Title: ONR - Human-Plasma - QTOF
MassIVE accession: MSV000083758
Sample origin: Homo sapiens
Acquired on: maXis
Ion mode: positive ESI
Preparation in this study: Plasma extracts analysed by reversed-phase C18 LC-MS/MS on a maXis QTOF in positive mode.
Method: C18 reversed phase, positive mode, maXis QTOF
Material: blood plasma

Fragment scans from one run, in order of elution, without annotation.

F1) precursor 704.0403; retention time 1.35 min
mass/charge, abundance
84.0808, 35
602.0226, 87
644.0094, 1000
645.0146, 142

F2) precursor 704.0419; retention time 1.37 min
mass/charge, abundance
602.0251, 154
644.0092, 1000
645.0081, 242
685.9819, 51

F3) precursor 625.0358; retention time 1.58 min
mass/charge, abundance
393.9712, 23
475.9943, 25
477.9890, 45
540.0061, 112
558.0175, 35
622.0289, 1000
623.0320, 175

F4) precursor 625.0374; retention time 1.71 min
mass/charge, abundance
393.9709, 23
455.9878, 22
475.9934, 20
477.9889, 43
540.0062, 107
558.0158, 39
622.0287, 1000
623.0316, 177

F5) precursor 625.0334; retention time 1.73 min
mass/charge, abundance
393.9698, 25
475.9935, 22
477.9886, 43
540.0064, 108
558.0170, 38
622.0285, 1000
623.0315, 179

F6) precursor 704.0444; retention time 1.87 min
mass/charge, abundance
602.0181, 115
644.0097, 1000
645.0161, 146
685.9809, 48

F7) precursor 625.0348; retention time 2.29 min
mass/charge, abundance
393.9708, 22
455.9879, 22
475.9926, 22
477.9884, 45
540.0056, 114
558.0170, 33
622.0289, 1000
623.0314, 181

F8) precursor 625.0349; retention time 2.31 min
mass/charge, abundance
393.9701, 21
455.9885, 21
475.9939, 26
477.9892, 41
540.0057, 108
558.0162, 36
622.0287, 1000
623.0322, 180

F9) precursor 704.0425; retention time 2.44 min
mass/charge, abundance
602.0237, 119
644.0094, 1000
645.0150, 217
646.0268, 38

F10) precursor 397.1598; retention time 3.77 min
mass/charge, abundance
115.9599, 8
361.1839, 82
362.1922, 14
397.1595, 1000

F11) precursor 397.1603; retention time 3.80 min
mass/charge, abundance
211.0969, 8
361.1796, 56
397.1599, 1000

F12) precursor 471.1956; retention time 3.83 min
mass/charge, abundance
108.0440, 20
156.0756, 25
218.0232, 10
254.1012, 14
311.0814, 11
318.0668, 9
353.0906, 19
435.2204, 87
436.2252, 12
471.1961, 1000

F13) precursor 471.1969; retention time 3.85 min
mass/charge, abundance
108.0435, 10
156.0766, 13
254.1019, 15
259.1158, 12
285.1270, 11
311.0784, 12
353.0895, 11
435.2192, 81
436.2233, 17
471.1958, 1000

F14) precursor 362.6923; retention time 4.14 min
mass/charge, abundance
227.0557, 232
245.0587, 249
249.0432, 216
267.0535, 473
362.6914, 1000

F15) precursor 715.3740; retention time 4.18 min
mass/charge, abundance
622.0305, 52
715.3721, 1000

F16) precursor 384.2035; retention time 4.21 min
mass/charge, abundance
233.0654, 108
295.1909, 103
331.2177, 110
384.2060, 1000

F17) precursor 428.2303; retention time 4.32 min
mass/charge, abundance
89.0604, 54
132.9819, 47
133.0797, 42
156.0806, 47
188.9167, 35
233.0749, 38
240.1075, 40
425.2313, 36
425.7194, 77
428.2284, 1000

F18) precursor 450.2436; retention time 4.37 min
mass/charge, abundance
133.0833, 34
196.0884, 25
211.0629, 25
217.0764, 25
233.0720, 22
251.0817, 29
447.2325, 64
447.7402, 24
448.2366, 22
450.2443, 1000

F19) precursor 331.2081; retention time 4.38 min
mass/charge, abundance
213.1021, 33
227.0799, 31
227.1177, 102
240.0887, 70
255.1118, 305
256.1131, 30
283.1064, 32
301.1192, 35
329.1920, 56
331.2084, 1000

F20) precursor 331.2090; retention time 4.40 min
mass/charge, abundance
210.0927, 43
227.0812, 36
227.1176, 106
240.0907, 59
241.0974, 46
255.1127, 413
256.1130, 47
283.1027, 35
329.1901, 68
331.2083, 1000

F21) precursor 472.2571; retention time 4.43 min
mass/charge, abundance
89.0583, 37
133.0845, 52
177.1067, 28
469.2504, 78
472.2569, 1000

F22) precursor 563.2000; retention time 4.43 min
mass/charge, abundance
229.0769, 16
253.0686, 17
389.2278, 57
390.2389, 18
527.2232, 113
528.2321, 42
529.2263, 45
563.1981, 1000

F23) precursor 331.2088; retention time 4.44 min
mass/charge, abundance
213.1014, 216
226.0726, 381
227.1175, 92
229.0968, 159
240.0890, 226
241.0966, 1000
242.1011, 104
255.1127, 217
283.1078, 310
331.2065, 100

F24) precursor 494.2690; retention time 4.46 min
mass/charge, abundance
133.0854, 23
142.9397, 17
144.0765, 17
177.1139, 17
491.1565, 137
491.2632, 46
491.7602, 24
492.1629, 59
492.3020, 24
494.2694, 1000

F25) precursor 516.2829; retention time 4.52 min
mass/charge, abundance
333.0638, 17
367.0367, 20
372.2332, 26
397.0191, 21
491.2556, 26
513.2703, 52
513.7806, 41
516.2816, 1000

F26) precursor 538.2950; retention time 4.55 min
mass/charge, abundance
89.0603, 19
133.0843, 22
135.0022, 10
177.1094, 11
535.2822, 13
535.7847, 17
538.2957, 1000

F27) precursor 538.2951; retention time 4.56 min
mass/charge, abundance
271.2032, 40
535.2840, 37
535.7957, 30
536.3065, 30
538.2944, 1000

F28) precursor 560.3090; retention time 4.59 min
mass/charge, abundance
133.0865, 12
177.1121, 11
199.0219, 9
387.2124, 69
388.2245, 17
405.2290, 12
556.7767, 10
557.2960, 16
557.8017, 14
560.3087, 1000

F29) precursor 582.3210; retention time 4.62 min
mass/charge, abundance
89.0592, 13
144.0765, 10
558.0192, 12
579.2999, 14
579.8254, 15
580.3156, 19
582.3218, 1000

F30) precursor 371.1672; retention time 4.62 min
mass/charge, abundance
131.0876, 62
268.2320, 56
276.9902, 52
355.9551, 90
371.1688, 1000
